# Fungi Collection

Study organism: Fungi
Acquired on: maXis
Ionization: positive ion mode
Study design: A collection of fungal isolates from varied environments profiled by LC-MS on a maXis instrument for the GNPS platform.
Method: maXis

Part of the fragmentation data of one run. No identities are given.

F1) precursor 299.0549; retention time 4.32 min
- (134.0016,37)
- (134.9970,25)
- (135.0141,56)
- (159.0441,27)
- (172.0440,39)
- (184.0394,26)
- (200.0464,117)
- (201.0499,57)
- (212.0264,40)
- (214.0280,21)
- (215.0818,37)
- (227.0686,35)
- (228.0434,139)
- (229.0438,50)
- (243.0122,40)
- (243.0659,53)
- (244.0349,22)
- (257.0388,36)
- (260.0242,33)
- (269.0343,39)
- (271.0524,58)
- (272.0697,56)
- (284.0336,419)
- (285.0281,80)
- (296.9804,22)
- (299.0513,1000)

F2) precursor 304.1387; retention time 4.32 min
- (92.0275,187)
- (93.0502,134)
- (107.0154,157)
- (107.0499,166)
- (108.0384,338)
- (109.0542,260)
- (110.0606,198)
- (122.0333,634)
- (123.0591,143)
- (124.0743,281)
- (135.0257,310)
- (136.0405,296)
- (138.0613,260)
- (139.0441,132)
- (150.0522,904)
- (151.0633,751)
- (152.0400,130)
- (152.0655,564)
- (153.0705,238)
- (165.0003,126)
- (165.0496,257)
- (166.0735,285)
- (167.9911,128)
- (175.0488,192)
- (212.0280,187)
- (225.0023,247)
- (288.1157,138)
- (304.1358,1000)

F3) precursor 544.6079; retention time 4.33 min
- (209.0463,54)
- (271.0546,126)
- (272.0616,67)
- (273.0754,532)
- (274.0824,95)
- (287.0686,120)
- (287.0916,88)
- (292.0461,54)
- (295.0171,53)
- (299.0512,153)
- (308.0637,51)
- (311.0136,211)
- (317.0457,51)
- (317.0790,91)
- (329.0311,291)
- (330.0234,164)
- (331.0791,135)
- (333.0778,58)
- (340.0509,63)
- (346.0569,87)
- (347.0420,246)
- (348.0521,91)
- (365.0547,171)
- (368.0644,1000)
- (369.0646,236)
- (370.0411,100)
- (370.0659,50)
- (483.0620,129)

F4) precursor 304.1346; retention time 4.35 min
- (93.0448,298)
- (95.0487,157)
- (107.0158,281)
- (109.0695,169)
- (121.0618,187)
- (122.0341,358)
- (123.0356,157)
- (124.0414,178)
- (124.0740,248)
- (125.0618,246)
- (136.0353,286)
- (138.0488,162)
- (139.0517,162)
- (147.0009,356)
- (150.0560,1000)
- (151.0612,771)
- (152.0719,365)
- (153.0772,295)
- (165.0698,274)
- (166.0735,159)
- (167.0929,176)
- (225.0157,232)
- (226.0094,262)
- (227.0268,321)
- (227.0748,300)
- (264.0500,276)
- (273.0482,272)
- (288.1145,267)

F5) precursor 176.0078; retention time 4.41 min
- (89.9799,38)
- (90.9756,46)
- (97.9952,413)
- (98.9911,75)
- (99.9934,47)
- (100.9977,60)
- (107.0002,710)
- (107.9963,224)
- (108.9977,54)
- (116.0063,1000)
- (117.0036,220)
- (118.0018,78)
- (125.0108,145)
- (129.9915,67)
- (134.9853,66)
- (137.0011,649)
- (137.9996,41)
- (138.9937,43)
- (146.0085,634)
- (147.0068,91)
- (148.0089,70)

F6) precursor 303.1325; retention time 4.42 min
- (93.0605,33)
- (94.0455,35)
- (103.0063,58)
- (107.0147,53)
- (109.0553,59)
- (110.0586,37)
- (122.0340,154)
- (123.0438,53)
- (123.0658,56)
- (124.0458,41)
- (124.0768,89)
- (133.0538,34)
- (136.0392,80)
- (137.0484,53)
- (138.0508,41)
- (146.9944,63)
- (150.0549,203)
- (151.0604,202)
- (152.0687,97)
- (155.0166,33)
- (165.0049,52)
- (185.0595,43)
- (205.0943,41)
- (223.9299,33)
- (225.0003,104)
- (226.0057,52)
- (227.0184,52)
- (303.1307,1000)

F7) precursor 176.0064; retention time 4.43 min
- (90.9854,34)
- (97.9960,505)
- (98.9892,52)
- (99.9875,148)
- (106.9996,1000)
- (107.9979,136)
- (108.9912,70)
- (114.0722,39)
- (116.0051,916)
- (116.0535,34)
- (117.0023,172)
- (117.9947,70)
- (125.0143,219)
- (126.0106,43)
- (137.0024,506)
- (137.9978,148)
- (138.9901,54)
- (140.0094,34)
- (146.0070,610)
- (147.0070,144)

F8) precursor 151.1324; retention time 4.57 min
- (106.0677,176)
- (108.0137,100)
- (109.0157,100)
- (120.0768,100)
- (134.0947,351)
- (135.1013,1000)
- (136.1018,256)
- (138.0172,258)
- (139.0205,86)
- (151.1299,269)

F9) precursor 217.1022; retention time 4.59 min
- (97.9977,130)
- (99.9943,77)
- (106.9996,281)
- (107.9939,103)
- (108.9963,84)
- (116.0066,909)
- (117.0028,195)
- (125.0111,119)
- (136.9983,511)
- (137.9969,153)
- (138.9914,109)
- (139.9998,63)
- (140.9969,84)
- (146.0065,1000)
- (147.0049,296)
- (147.9936,138)
- (149.0023,78)
- (155.0000,61)
- (157.0014,60)
- (176.0064,317)
- (178.0073,75)
- (217.1022,200)

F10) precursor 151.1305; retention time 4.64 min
- (99.0157,108)
- (107.9645,170)
- (108.0174,141)
- (109.0068,137)
- (120.0686,185)
- (123.0098,144)
- (129.0193,121)
- (134.0961,732)
- (135.1021,1000)
- (136.1113,231)
- (138.0190,406)
- (139.0184,110)
- (151.1314,334)

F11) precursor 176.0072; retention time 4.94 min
- (97.9951,467)
- (98.9864,66)
- (99.9902,32)
- (107.0000,920)
- (107.9936,74)
- (108.9969,62)
- (115.9717,31)
- (116.0048,1000)
- (116.9679,30)
- (117.0040,93)
- (117.9951,69)
- (125.0102,219)
- (126.0074,42)
- (137.0017,433)
- (137.9941,66)
- (138.9978,119)
- (140.0053,38)
- (145.9509,35)
- (146.0061,568)
- (147.0069,196)
- (148.0054,38)

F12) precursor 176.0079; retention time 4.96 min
- (89.9762,25)
- (90.9852,58)
- (97.9946,351)
- (98.9940,66)
- (102.9576,22)
- (106.9999,917)
- (107.9954,71)
- (108.9943,61)
- (115.9246,22)
- (115.9598,21)
- (116.0049,1000)
- (117.0036,165)
- (118.0018,57)
- (125.0124,230)
- (126.0078,45)
- (129.9865,27)
- (137.0007,572)
- (137.9998,88)
- (138.9953,28)
- (139.9622,22)
- (140.0139,52)
- (146.0050,624)
- (147.0061,81)
- (147.9979,74)
